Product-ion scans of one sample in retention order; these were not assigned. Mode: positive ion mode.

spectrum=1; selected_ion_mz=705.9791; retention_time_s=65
|mz|height|
|:-:|:-:|
|644.009|10000|
|705.980|3691|
|602.023|2930|
|644.999|1119|
|646.001|952|
|186.972|905|
|405.915|833|
|685.975|833|
|645.051|786|
|404.494|762|
|159.025|738|
|381.085|714|
|419.109|714|
|84.956|690|
|360.820|619|
|497.973|595|
|643.923|571|
|665.954|571|
|89.108|547|
|641.349|547|
|229.920|524|
|276.957|524|
|285.932|524|
|434.001|524|
|496.211|500|
|270.924|476|
|473.784|476|
|562.012|476|
END

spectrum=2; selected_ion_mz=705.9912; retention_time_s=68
|mz|height|
|:-:|:-:|
|644.009|10000|
|705.990|6157|
|645.008|1578|
|602.013|1342|
|186.964|1263|
|622.032|1184|
|435.980|1132|
|574.990|1027|
|517.996|974|
|290.004|947|
|643.956|921|
|701.700|869|
|625.362|710|
|703.731|684|
|533.081|658|
|643.837|658|
|644.095|658|
|323.224|632|
|309.948|605|
|657.971|605|
|447.911|579|
|453.992|579|
|399.866|553|
|612.769|553|
|623.023|553|
|685.963|553|
|232.991|526|
|316.824|526|
END

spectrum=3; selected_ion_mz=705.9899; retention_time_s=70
|mz|height|
|:-:|:-:|
|644.004|10000|
|705.983|6821|
|685.971|1913|
|602.020|1037|
|645.025|922|
|622.018|876|
|671.571|714|
|291.913|668|
|418.782|668|
|651.899|668|
|562.006|622|
|643.829|599|
|644.934|576|
|80.941|530|
|216.915|484|
|457.938|484|
|582.016|461|
|583.020|438|
|603.005|438|
|351.971|415|
|455.985|415|
|601.975|415|
|641.682|415|
|313.005|392|
|694.681|392|
|604.010|369|
|687.970|369|
|693.887|369|
END

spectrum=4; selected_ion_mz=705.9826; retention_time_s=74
|mz|height|
|:-:|:-:|
|644.011|10000|
|705.983|4907|
|602.022|2373|
|645.001|1729|
|645.045|1014|
|582.033|945|
|223.953|922|
|86.097|737|
|207.981|692|
|329.888|622|
|647.034|599|
|281.892|530|
|433.974|530|
|603.021|507|
|645.313|507|
|562.022|484|
|623.041|484|
|686.617|484|
|476.000|438|
|86.908|415|
|269.947|415|
|435.974|415|
|570.819|415|
|610.825|415|
|246.830|392|
|519.987|392|
|645.482|392|
|339.224|369|
END

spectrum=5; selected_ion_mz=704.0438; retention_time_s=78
|mz|height|
|:-:|:-:|
|644.008|10000|
|602.015|3394|
|645.017|1875|
|359.125|1310|
|561.975|1131|
|80.946|1101|
|517.998|1071|
|435.902|1042|
|541.992|982|
|582.001|893|
|440.217|863|
|645.361|863|
|254.931|833|
|477.984|774|
|514.076|685|
|519.983|685|
|538.018|685|
|84.910|655|
|472.880|655|
|484.963|655|
|616.863|625|
|384.860|595|
|685.980|595|
|393.965|565|
|448.817|565|
|208.958|506|
|288.922|506|
|597.774|476|
END

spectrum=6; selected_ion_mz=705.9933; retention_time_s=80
|mz|height|
|:-:|:-:|
|644.013|10000|
|705.986|6421|
|645.019|3083|
|602.027|2391|
|643.957|1166|
|288.934|790|
|704.000|692|
|434.681|553|
|394.101|533|
|263.949|514|
|494.098|494|
|393.980|454|
|603.025|454|
|582.016|435|
|518.997|415|
|685.968|415|
|423.252|395|
|566.817|395|
|647.100|395|
|257.054|375|
|574.020|375|
|615.970|375|
|699.718|375|
|384.850|356|
|477.775|356|
|518.002|356|
|629.247|356|
|541.996|336|
END

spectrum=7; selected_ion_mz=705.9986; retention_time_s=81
|mz|height|
|:-:|:-:|
|644.008|10000|
|602.026|1558|
|645.010|1382|
|86.095|1332|
|558.000|1181|
|84.958|1055|
|540.010|930|
|643.950|930|
|287.958|905|
|411.026|905|
|120.981|829|
|646.009|829|
|563.020|804|
|558.789|779|
|125.027|754|
|529.503|754|
|327.874|729|
|268.931|704|
|376.045|704|
|455.913|678|
|571.970|678|
|392.126|653|
|479.986|653|
|280.821|603|
|619.921|603|
|362.167|578|
|442.968|553|
|542.009|553|
END

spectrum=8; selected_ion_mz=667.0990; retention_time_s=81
|mz|height|
|:-:|:-:|
|622.030|10000|
|623.033|1278|
|457.978|1103|
|421.103|852|
|455.994|827|
|540.011|777|
|227.924|702|
|184.959|627|
|384.142|602|
|406.874|576|
|247.934|551|
|404.932|526|
|209.090|501|
|620.960|501|
|411.244|426|
|477.979|426|
END

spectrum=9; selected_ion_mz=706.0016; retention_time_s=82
|mz|height|
|:-:|:-:|
|644.010|10000|
|582.012|1592|
|645.017|958|
|252.997|669|
|246.919|597|
|544.455|524|
|602.010|470|
|588.785|452|
|391.794|434|
|471.942|434|
|533.916|434|
|393.978|416|
|435.980|416|
|643.922|416|
|429.934|398|
|587.052|398|
|82.943|380|
|437.215|380|
|644.922|380|
|200.011|362|
|437.047|362|
|657.992|362|
|679.915|362|
|413.972|326|
|228.973|307|
|365.818|307|
END

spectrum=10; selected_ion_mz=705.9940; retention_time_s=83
|mz|height|
|:-:|:-:|
|644.013|10000|
|602.020|2925|
|645.030|905|
|84.957|825|
|229.911|692|
|427.971|692|
|494.990|692|
|225.017|665|
|205.951|638|
|227.929|638|
|455.094|585|
|603.033|585|
|84.901|532|
|353.962|532|
|353.994|532|
|369.924|532|
|630.863|532|
|497.460|505|
|593.954|479|
|320.938|452|
|331.003|425|
|680.410|425|
END

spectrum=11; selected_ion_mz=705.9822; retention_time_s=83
|mz|height|
|:-:|:-:|
|644.006|10000|
|705.982|6997|
|602.025|2971|
|645.011|1980|
|603.034|1420|
|82.942|1122|
|330.946|1056|
|394.951|1056|
|619.237|990|
|287.978|891|
|686.980|891|
|622.024|858|
|373.968|825|
|338.331|792|
|454.180|792|
|543.918|792|
|84.911|759|
|274.938|759|
|372.994|759|
|129.074|726|
|649.178|726|
|675.134|726|
|331.946|693|
|646.015|693|
|243.907|660|
|393.974|660|
|413.970|660|
|434.992|660|
END

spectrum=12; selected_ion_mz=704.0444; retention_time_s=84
|mz|height|
|:-:|:-:|
|644.008|10000|
|645.021|1809|
|571.101|1095|
|548.739|738|
|538.280|714|
|636.031|690|
|373.968|667|
|485.174|643|
|497.385|643|
|482.794|619|
|518.001|595|
|477.985|571|
|701.259|571|
|287.948|547|
|542.007|547|
|619.744|547|
|660.497|547|
|125.025|524|
|477.941|524|
|603.024|524|
|676.536|524|
|393.972|476|
|429.893|476|
|507.166|476|
|582.018|476|
|602.024|476|
|617.968|476|
|632.824|476|
END

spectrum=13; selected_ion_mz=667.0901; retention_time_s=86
|mz|height|
|:-:|:-:|
|622.038|10000|
|623.029|3672|
|246.919|1738|
|558.015|1443|
|350.956|1115|
|629.000|1082|
|288.993|984|
|474.049|951|
|263.954|918|
|331.969|820|
|221.972|787|
|255.923|787|
|415.974|688|
|431.028|688|
|448.919|656|
|206.971|623|
|287.940|623|
|394.874|590|
|477.988|590|
|600.239|590|
|574.125|557|
|610.706|557|
|512.196|525|
|578.099|525|
END

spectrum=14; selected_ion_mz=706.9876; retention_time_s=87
|mz|height|
|:-:|:-:|
|644.010|10000|
|645.015|2371|
|706.988|2273|
|602.024|2111|
|343.389|1104|
|435.517|1071|
|249.077|1039|
|384.813|974|
|393.975|974|
|518.007|974|
|86.094|909|
|286.943|844|
|310.932|844|
|332.937|812|
|602.066|812|
|371.973|746|
|84.959|714|
|248.917|682|
|289.935|682|
|478.115|682|
|606.446|682|
|690.007|682|
|295.047|649|
|455.983|649|
|467.941|649|
|579.402|649|
|593.865|649|
|639.955|649|
END

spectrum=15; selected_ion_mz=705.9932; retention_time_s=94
|mz|height|
|:-:|:-:|
|644.009|10000|
|602.013|2598|
|645.016|2007|
|603.018|1677|
|646.010|1611|
|622.020|1283|
|290.922|1184|
|522.977|1086|
|595.955|1053|
|455.963|1020|
|524.880|1020|
|287.949|954|
|84.960|921|
|455.993|888|
|514.727|888|
|245.940|855|
|550.964|789|
|327.934|757|
|685.968|757|
|120.024|724|
|497.995|724|
|641.676|724|
|570.350|691|
|579.955|691|
|602.645|691|
|644.953|658|
|703.978|658|
|309.956|592|
END

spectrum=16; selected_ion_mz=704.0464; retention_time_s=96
|mz|height|
|:-:|:-:|
|644.013|10000|
|602.021|1294|
|645.015|1224|
|582.008|776|
|643.934|776|
|685.966|776|
|567.970|706|
|115.036|659|
|333.086|659|
|333.939|659|
|589.569|659|
|648.736|612|
|324.992|565|
|517.987|541|
|539.954|541|
|562.004|518|
|225.963|494|
|460.979|494|
|584.013|471|
|234.118|447|
|423.730|447|
|491.938|447|
|597.965|447|
|249.896|424|
|521.992|424|
|244.932|377|
|248.906|377|
|632.732|377|
END

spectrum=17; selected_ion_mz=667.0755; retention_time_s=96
|mz|height|
|:-:|:-:|
|622.039|10000|
|332.947|1401|
|262.875|1306|
|621.990|1274|
|287.944|1242|
|539.996|1210|
|549.076|1146|
|268.923|1083|
|623.002|1019|
|413.972|923|
|273.015|892|
|212.911|796|
|287.074|732|
|351.958|701|
|269.996|669|
|298.927|669|
|380.877|669|
|409.343|669|
|623.053|637|
|241.947|605|
|507.890|605|
|353.957|541|
|348.910|510|
|551.664|510|
END

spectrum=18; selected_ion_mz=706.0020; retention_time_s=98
|mz|height|
|:-:|:-:|
|644.009|10000|
|645.009|1956|
|527.173|1262|
|602.018|1188|
|398.985|1089|
|645.042|1089|
|331.959|966|
|381.003|941|
|274.342|842|
|475.988|842|
|685.988|842|
|570.590|817|
|602.997|792|
|412.914|743|
|583.008|743|
|528.949|718|
|354.932|693|
|454.000|693|
|420.815|668|
|373.972|643|
|461.850|643|
|455.995|619|
|192.945|594|
|248.938|594|
|374.057|594|
|478.977|594|
|613.957|594|
|638.759|569|
END

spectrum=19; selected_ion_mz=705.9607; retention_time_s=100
|mz|height|
|:-:|:-:|
|644.009|10000|
|645.012|3076|
|685.986|1346|
|602.034|1099|
|498.128|797|
|530.651|797|
|603.032|797|
|246.923|687|
|86.908|659|
|288.819|659|
|290.001|659|
|274.939|632|
|305.014|604|
|531.849|604|
|164.957|577|
|517.997|577|
|645.802|577|
|84.958|549|
|583.841|549|
|466.746|522|
|688.908|522|
|339.829|467|
|412.974|439|
|545.860|439|
|658.962|439|
END

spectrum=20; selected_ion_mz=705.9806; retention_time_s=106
|mz|height|
|:-:|:-:|
|644.011|10000|
|705.977|4587|
|602.029|1846|
|645.018|972|
|579.695|898|
|603.034|773|
|300.180|648|
|309.951|573|
|535.005|573|
|437.978|549|
|83.023|499|
|245.938|499|
|369.075|499|
|606.683|499|
|622.045|499|
|599.113|474|
|292.853|449|
|645.216|424|
|245.901|399|
|400.921|399|
|540.002|399|
END

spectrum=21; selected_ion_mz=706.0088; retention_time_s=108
|mz|height|
|:-:|:-:|
|644.013|10000|
|605.892|1012|
|343.843|992|
|645.009|873|
|125.036|774|
|393.978|774|
|582.016|714|
|228.966|695|
|520.036|655|
|487.058|635|
|374.956|595|
|602.031|575|
|538.121|555|
|168.973|536|
|313.011|476|
|443.992|456|
|645.060|456|
|666.005|456|
|685.986|436|
|636.359|417|
|287.940|397|
|331.886|397|
|704.004|397|
|291.948|377|
|358.921|357|
|516.896|357|
|643.912|337|
|204.972|317|
END

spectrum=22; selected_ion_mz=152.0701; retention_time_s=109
|mz|height|
|:-:|:-:|
|152.068|10000|
|110.064|1257|
|89.061|870|
|146.028|774|
|129.015|542|
|134.987|542|
|122.941|503|
|123.964|348|
END

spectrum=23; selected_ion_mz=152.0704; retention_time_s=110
|mz|height|
|:-:|:-:|
|152.072|10000|
|89.059|2211|
|133.068|874|
|110.057|797|
|146.029|771|
|115.003|720|
|128.982|643|
|78.995|488|
|143.935|488|
END

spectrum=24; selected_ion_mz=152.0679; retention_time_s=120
|mz|height|
|:-:|:-:|
|152.070|10000|
|110.060|2267|
|149.057|453|
|100.028|394|
|111.062|346|
|97.004|275|
|118.031|191|
END

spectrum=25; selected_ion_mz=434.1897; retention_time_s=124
|mz|height|
|:-:|:-:|
|434.188|10000|
|201.080|1284|
|323.150|1184|
|227.966|932|
|224.184|881|
|283.258|831|
|174.049|806|
|322.981|731|
|117.072|706|
|123.055|706|
|225.170|680|
|300.300|680|
|127.086|630|
|150.971|579|
|184.012|554|
|238.121|554|
|245.083|554|
|377.276|554|
|153.017|529|
|169.101|529|
|183.115|529|
|294.110|529|
|358.016|529|
|407.874|504|
|175.092|479|
|430.878|428|
|278.963|403|
|367.031|403|
END

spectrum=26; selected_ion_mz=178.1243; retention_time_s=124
|mz|height|
|:-:|:-:|
|178.124|10000|
|119.047|2375|
|150.014|1250|
|91.054|1000|
|102.972|825|
|118.087|700|
|84.961|600|
|166.996|575|
|155.977|425|
END

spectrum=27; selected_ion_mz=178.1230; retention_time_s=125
|mz|height|
|:-:|:-:|
|178.120|10000|
|119.048|1581|
|172.960|609|
|85.942|591|
|149.021|533|
|150.019|514|
|132.001|457|
|158.958|438|
|140.995|362|
|134.958|343|
END

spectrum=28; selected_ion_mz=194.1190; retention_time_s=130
|mz|height|
|:-:|:-:|
|194.117|10000|
|135.043|2837|
|136.045|1875|
|165.033|889|
|90.946|697|
|136.930|673|
|152.950|601|
|118.942|553|
|125.964|505|
END

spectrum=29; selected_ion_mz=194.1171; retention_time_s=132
|mz|height|
|:-:|:-:|
|194.116|10000|
|135.044|4080|
|170.105|795|
|109.955|649|
|132.105|627|
|177.026|586|
|167.957|523|
|115.999|502|
|151.101|502|
|154.069|502|
|171.008|502|
|161.039|460|
|178.085|460|
|152.968|418|
|170.960|397|
END

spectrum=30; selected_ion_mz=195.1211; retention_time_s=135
|mz|height|
|:-:|:-:|
|195.123|10000|
|89.060|4451|
|133.085|3501|
|135.046|1750|
|151.094|950|
|159.007|920|
|173.119|831|
|166.984|771|
|137.094|742|
|142.975|712|
|170.971|712|
|127.121|682|
|109.063|623|
|172.951|564|
|138.962|534|
END

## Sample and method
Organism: Homo sapiens
Instrument: maXis
Study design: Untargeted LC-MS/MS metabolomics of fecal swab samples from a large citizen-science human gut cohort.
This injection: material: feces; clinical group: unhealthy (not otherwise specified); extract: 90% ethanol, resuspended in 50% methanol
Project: AmericanGut3K dataset
Tags: Fecal
